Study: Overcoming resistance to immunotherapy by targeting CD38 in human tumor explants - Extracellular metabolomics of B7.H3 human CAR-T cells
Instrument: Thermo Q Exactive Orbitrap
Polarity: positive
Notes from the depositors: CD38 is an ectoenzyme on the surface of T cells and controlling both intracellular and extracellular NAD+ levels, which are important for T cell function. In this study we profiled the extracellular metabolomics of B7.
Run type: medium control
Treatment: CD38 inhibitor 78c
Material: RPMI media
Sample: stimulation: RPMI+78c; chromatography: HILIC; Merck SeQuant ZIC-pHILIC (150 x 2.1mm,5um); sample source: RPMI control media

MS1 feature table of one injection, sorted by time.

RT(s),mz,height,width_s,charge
359,160.043,1.1e6,10,-
359,176.070,4.1e5,15,-
360,466.201,3.1e6,9,-
360,132.116,5.5e5,18,-
360,216.123,3.4e5,28,-
361,119.083,2.8e6,16,-
361,132.114,9.2e5,21,-
361,142.123,4.1e5,81,-
362,86.099,2.0e6,15,-
362,217.082,1.1e6,17,-
362,86.087,4.1e5,17,-
362,236.124,3.3e5,30,-
363,291.202,7.2e5,10,-
364,118.092,2.4e6,16,-
364,257.147,1.2e6,17,-
364,176.139,1.0e6,18,-
364,118.095,7.9e5,16,-
366,132.142,2.4e6,25,-
366,132.120,7.0e5,9,-
366,288.191,5.8e5,21,-
367,118.121,1.8e6,8,-
367,140.068,1.6e6,26,-
367,118.072,8.9e5,3,-
367,156.042,5.8e5,23,-
368,118.053,8.6e5,13,-
368,132.063,8.5e5,13,-
368,203.055,5.2e5,31,-
368,358.197,3.9e5,52,-
369,233.113,9.1e5,17,-
369,90.066,8.6e5,13,-
369,277.103,4.7e5,15,-
370,248.149,9.9e5,14,-
370,225.087,5.7e5,15,-
370,153.066,4.0e5,52,-
370,217.104,3.8e5,9,-
370,331.114,3.3e5,6,-
371,205.106,9.3e5,21,-
371,276.108,6.7e5,14,-
371,127.087,3.6e5,8,-
371,171.028,3.6e5,13,-
371,140.082,3.3e5,24,-
371,354.120,3.3e5,6,-
371,322.176,3.2e5,14,-
372,150.051,1.8e6,20,-
372,188.061,1.0e6,8,-
372,337.162,5.0e5,13,-
372,113.071,3.2e5,13,-
374,173.056,1.9e6,11,-
374,239.086,5.7e5,13,-
375,147.064,9.7e5,20,-
375,322.107,9.4e5,13,-
375,377.145,7.7e5,10,-
375,188.139,5.0e5,13,-
375,190.074,4.1e5,17,-
376,213.087,1.7e6,30,-
376,188.080,1.5e6,18,-
376,188.078,1.1e6,20,-
376,117.057,1.0e6,17,-
376,206.095,9.5e5,16,-
376,157.097,5.7e5,40,-
376,199.108,3.5e5,20,-
376,237.196,3.5e5,20,-
376,202.071,3.5e5,21,-
377,466.201,2.8e6,5,-
377,176.071,2.1e6,5,-
377,484.158,2.1e6,7,-
377,142.065,7.7e5,17,-
377,150.011,7.6e5,18,-
377,105.001,6.0e5,18,-
377,189.068,5.9e5,21,-
377,160.076,5.5e5,17,-
377,191.085,3.5e5,14,-
378,143.073,1.1e6,17,-
378,243.053,9.9e5,20,-
378,134.031,8.5e5,23,-
378,150.109,7.4e5,9,-
378,150.068,6.4e5,20,-
378,74.024,4.5e5,11,-
379,132.081,3.2e6,20,-
379,170.060,2.2e6,18,1
379,409.187,1.3e6,11,1
379,160.108,8.7e5,16,-
379,133.037,8.0e5,15,-
379,183.077,6.5e5,25,-
379,85.028,6.4e5,22,-
379,282.120,6.0e5,14,-
379,115.054,5.2e5,20,-
379,249.108,4.8e5,28,-
379,185.065,4.4e5,15,-
379,126.074,3.9e5,23,-
379,75.026,3.9e5,21,-
379,107.060,3.7e5,17,-
381,184.108,2.3e6,32,1
381,87.026,2.0e6,21,-
381,227.079,1.3e6,21,-
381,249.061,1.1e6,21,-
381,130.065,1.0e6,20,-
381,105.037,1.0e6,22,-
381,140.044,6.8e5,14,-
381,115.021,5.2e5,22,-
381,388.190,4.5e5,23,-
381,195.077,4.3e5,25,-
381,143.101,3.3e5,16,-
382,118.123,2.6e6,5,-
382,208.118,2.2e6,22,-
382,155.069,2.0e6,21,-
382,177.102,7.8e5,14,-
382,194.022,7.3e5,23,-
382,207.104,6.4e5,9,-
382,205.082,6.3e5,17,-
382,301.120,4.4e5,9,-
382,307.076,4.3e5,14,-
383,151.055,1.4e6,20,-
383,150.067,1.3e6,20,-
383,150.107,9.8e5,9,-
383,150.047,4.7e5,22,-
384,138.055,2.1e6,18,1
384,152.063,1.7e6,21,-
384,232.101,8.6e5,26,-
384,100.051,8.1e5,15,-
384,133.037,7.3e5,11,-
384,196.097,4.2e5,18,-
384,156.066,3.3e5,25,-
385,142.098,3.4e6,20,-
385,109.063,2.6e6,21,-
385,158.068,2.1e6,22,-
385,153.058,1.2e6,20,-
385,241.082,6.1e5,32,-
385,107.066,5.5e5,21,-
385,133.084,4.1e5,17,-
385,157.072,3.9e5,24,-
385,150.037,3.8e5,16,-
386,167.082,3.4e6,22,-
386,217.118,8.2e5,17,-
386,133.027,7.1e5,7,-
386,146.081,6.9e5,69,-
386,150.049,6.3e5,20,-
386,152.065,5.3e5,16,-
386,156.079,4.9e5,8,-
386,158.077,4.0e5,13,-
386,323.182,3.9e5,16,-
386,150.041,3.3e5,7,-
386,115.123,3.2e5,20,-
387,172.108,1.8e6,20,-
387,213.123,6.5e5,21,-
387,150.070,5.4e5,20,-
387,150.045,4.4e5,16,-
387,333.146,3.7e5,11,-
387,150.080,3.6e5,15,-
389,160.043,1.0e6,5,-
389,238.109,8.7e5,14,-
389,203.082,8.1e5,40,-
389,218.121,5.9e5,25,-
389,273.108,5.3e5,25,-
389,212.103,4.5e5,37,-
389,95.060,4.1e5,73,-
389,187.144,3.6e5,64,-
390,270.135,9.9e5,12,-
390,253.079,9.2e5,24,-
390,103.058,5.0e5,32,-
390,174.113,4.7e5,18,-
391,374.109,1.3e6,10,-
391,126.055,4.6e5,54,-
391,156.077,4.3e5,7,-
391,282.049,3.9e5,14,-
391,252.113,3.6e5,8,-
392,253.109,1.4e6,10,-
392,275.091,8.8e5,9,-
392,373.113,6.3e5,10,-
392,199.064,5.1e5,12,-
392,214.071,4.6e5,42,-
392,113.048,3.9e5,9,-
393,487.179,2.9e6,10,1
393,266.075,2.2e6,14,1
393,222.097,7.0e5,30,-
393,263.124,7.0e5,20,-
393,374.136,3.9e5,12,-
393,149.071,3.8e5,52,-
394,83.060,3.2e6,13,-
394,90.055,2.1e6,25,-
394,204.087,1.7e6,27,1
394,213.099,1.6e6,60,-
394,221.113,9.8e5,18,-
394,178.123,8.9e5,17,-
394,130.061,6.6e5,12,-
394,74.060,5.6e5,35,-
394,230.102,5.2e5,20,-
394,334.178,3.7e5,10,-
395,186.076,8.7e5,38,-
395,189.087,7.8e5,30,-
395,348.066,4.4e5,14,-
397,261.108,1.8e6,21,1
398,245.066,3.2e5,49,-
399,309.127,2.4e6,5,-
399,120.081,2.4e6,6,-
399,160.043,2.2e6,5,-
399,353.117,1.4e6,5,-
399,243.097,3.9e5,31,-
399,152.082,3.7e5,51,-
399,127.087,3.3e5,38,-
400,239.139,2.1e6,44,-
400,196.145,9.3e5,28,1
400,269.124,7.6e5,27,-
400,264.108,7.2e5,15,1
400,111.055,7.0e5,24,-
400,178.108,5.7e5,17,-
400,202.180,5.0e5,74,-
400,128.107,4.8e5,65,-
400,187.072,4.7e5,44,-
400,224.113,3.8e5,16,-
401,119.082,1.6e6,29,-
401,160.097,1.0e6,20,-
401,245.113,6.2e5,15,-
401,109.101,4.8e5,42,-
401,171.149,3.9e5,57,-
404,200.103,3.4e5,26,-
405,309.127,1.1e6,5,-
405,155.107,4.1e5,41,-
406,234.077,1.4e6,38,-
406,214.119,8.4e5,28,-
406,177.087,8.3e5,15,-
406,276.090,6.7e5,27,-
406,129.066,5.7e5,14,-
406,154.086,4.9e5,22,-
406,102.091,4.0e5,13,-
407,166.098,1.6e6,23,-
407,114.091,1.5e6,52,1
407,186.160,1.2e6,43,-
407,228.196,1.0e6,56,1
407,286.105,7.4e5,16,-
407,243.060,5.0e5,15,-
407,236.055,4.6e5,28,-
407,145.072,4.4e5,10,-
407,199.072,3.3e5,19,-
408,172.133,2.2e6,54,-
408,158.154,1.7e6,21,-
408,137.071,1.2e6,22,-
408,261.121,4.2e5,43,-
408,200.053,4.2e5,13,-
409,222.088,4.2e5,31,-
411,237.087,1.2e6,22,1
411,146.045,8.3e5,13,-
411,267.059,4.7e5,16,-
411,307.076,4.3e5,14,-
412,134.081,1.3e6,20,1
414,158.081,3.3e6,22,-
414,83.060,3.1e6,36,-
414,162.076,5.7e5,45,-
414,188.056,5.5e5,12,-
414,198.074,3.5e5,15,-
415,105.074,1.7e6,15,1
415,74.024,1.4e6,14,-
415,203.139,1.1e6,15,-
415,146.980,5.6e5,34,-
415,283.122,4.2e5,59,-
416,158.118,2.3e6,16,1
416,144.982,1.1e6,41,-
416,156.077,8.5e5,34,-
416,127.050,6.4e5,19,-
416,267.145,6.0e5,15,-
416,687.215,5.3e5,14,1
416,300.645,4.2e5,31,-
416,150.076,3.7e5,16,-
416,199.058,3.6e5,22,-
416,84.081,3.6e5,19,-
418,195.038,3.0e6,13,1
418,162.113,1.1e6,16,-
418,168.138,5.0e5,49,-
418,132.066,3.2e5,45,-
419,116.107,8.2e5,10,-
419,125.035,3.7e5,12,-
420,173.056,3.3e6,12,1
420,186.040,7.0e5,21,-
420,263.076,6.8e5,66,-
420,333.090,5.9e5,15,-
420,258.991,4.7e5,27,-
420,241.118,3.5e5,17,-
421,275.124,2.0e6,13,-
421,168.077,1.2e6,13,1
421,144.102,9.8e5,19,-
421,211.012,5.7e5,14,-
421,107.967,5.3e5,24,-
421,225.135,4.2e5,13,-
421,337.102,3.6e5,14,-
422,165.051,2.5e6,35,1
422,233.113,2.1e6,13,1
422,155.082,1.6e6,30,1
422,186.087,1.4e6,13,-
422,290.135,9.6e5,7,-
422,328.160,6.6e5,8,-
422,214.082,6.4e5,12,-
422,257.124,3.9e5,16,-
422,182.093,3.8e5,35,-
423,367.150,2.3e6,17,1
423,291.640,2.1e6,26,-
423,227.103,1.1e6,13,1
423,358.125,8.8e5,14,1
423,219.098,6.5e5,10,-
423,170.084,6.5e5,17,-
423,201.040,5.4e5,14,-
423,263.146,4.7e5,28,-
423,287.087,4.4e5,34,-
423,413.142,4.4e5,10,-
423,125.107,3.4e5,19,-
423,344.182,3.2e5,6,-
425,216.123,1.0e6,10,-
425,182.129,6.0e5,17,-
425,356.218,5.8e5,8,-
425,234.134,5.1e5,8,-
426,244.118,1.2e6,10,-
426,325.038,5.9e5,7,-
426,181.053,5.8e5,9,-
426,398.141,5.4e5,10,-
426,384.113,5.0e5,10,-
426,167.049,4.0e5,27,-
426,206.078,3.3e5,29,-
427,302.121,2.6e6,7,1
427,142.134,4.0e5,23,-
427,101.107,3.2e5,22,-
428,141.066,2.9e6,7,-
428,174.014,2.5e6,7,-
428,410.104,1.1e6,6,-
428,303.056,8.6e5,7,-
428,253.067,7.5e5,7,-
428,259.092,7.2e5,9,-
428,341.083,6.4e5,6,-
428,152.032,5.3e5,6,-
428,311.147,4.7e5,6,-
428,307.115,4.3e5,7,-
428,355.055,4.2e5,8,-
428,284.113,4.0e5,9,-
428,198.076,3.7e5,7,-
429,257.077,3.3e6,8,1
429,201.087,3.1e6,9,1
429,119.016,2.7e6,17,-
429,171.077,2.3e6,6,-
429,192.075,2.2e6,7,-
429,143.082,1.8e6,15,-
429,395.097,1.7e6,8,-
429,84.044,1.6e6,20,-
429,118.120,1.3e6,9,-
429,109.076,1.2e6,11,-
429,242.113,1.2e6,13,-
429,123.055,1.2e6,8,-
429,198.088,1.0e6,8,-
429,126.103,1.0e6,9,-
429,175.108,8.7e5,7,-
429,274.140,8.4e5,7,-
429,160.097,8.3e5,8,-
429,289.090,8.3e5,6,-
429,144.066,7.9e5,9,-
429,184.108,6.1e5,10,-
429,184.072,6.0e5,7,-
429,317.098,5.5e5,9,-
429,136.043,5.5e5,15,-
429,286.033,5.0e5,12,-
429,260.124,5.0e5,5,-
429,244.129,5.0e5,10,-
429,369.111,4.4e5,7,-
429,347.091,4.4e5,7,-
429,154.050,4.0e5,10,-
429,145.097,3.9e5,15,-
429,179.043,3.5e5,5,-
429,121.076,3.2e5,5,-
429,278.075,3.2e5,6,-
430,171.090,2.8e6,10,1
430,96.081,2.1e6,11,-
430,118.052,1.4e6,5,-
430,295.129,1.1e6,7,1
430,353.119,8.1e5,9,-
430,397.093,6.8e5,8,-
430,72.079,5.6e5,9,-
430,72.083,5.5e5,10,-
430,272.135,5.1e5,7,-
430,344.134,4.8e5,7,-
430,96.068,4.7e5,8,-
430,125.084,4.6e5,8,-
430,109.040,4.2e5,6,-
430,220.082,4.1e5,9,-
430,276.071,3.9e5,9,-
430,199.072,3.6e5,9,-
430,174.087,3.5e5,7,-
430,258.108,3.5e5,7,-
430,157.105,3.4e5,13,-
430,273.072,3.2e5,7,-
431,283.117,1.2e6,8,-
431,402.212,5.1e5,9,-
431,110.071,3.5e5,6,-
431,121.040,3.3e5,5,-
433,170.085,2.1e6,10,-
433,170.117,1.7e6,13,-
433,224.039,5.7e5,18,-
433,80.050,5.6e5,16,-
433,216.098,4.5e5,15,-
434,156.102,3.5e6,15,-
434,116.064,2.8e6,22,-
434,159.113,2.1e6,11,-
434,303.082,1.5e6,10,-
434,267.123,9.4e5,10,-
434,123.097,8.8e5,10,-
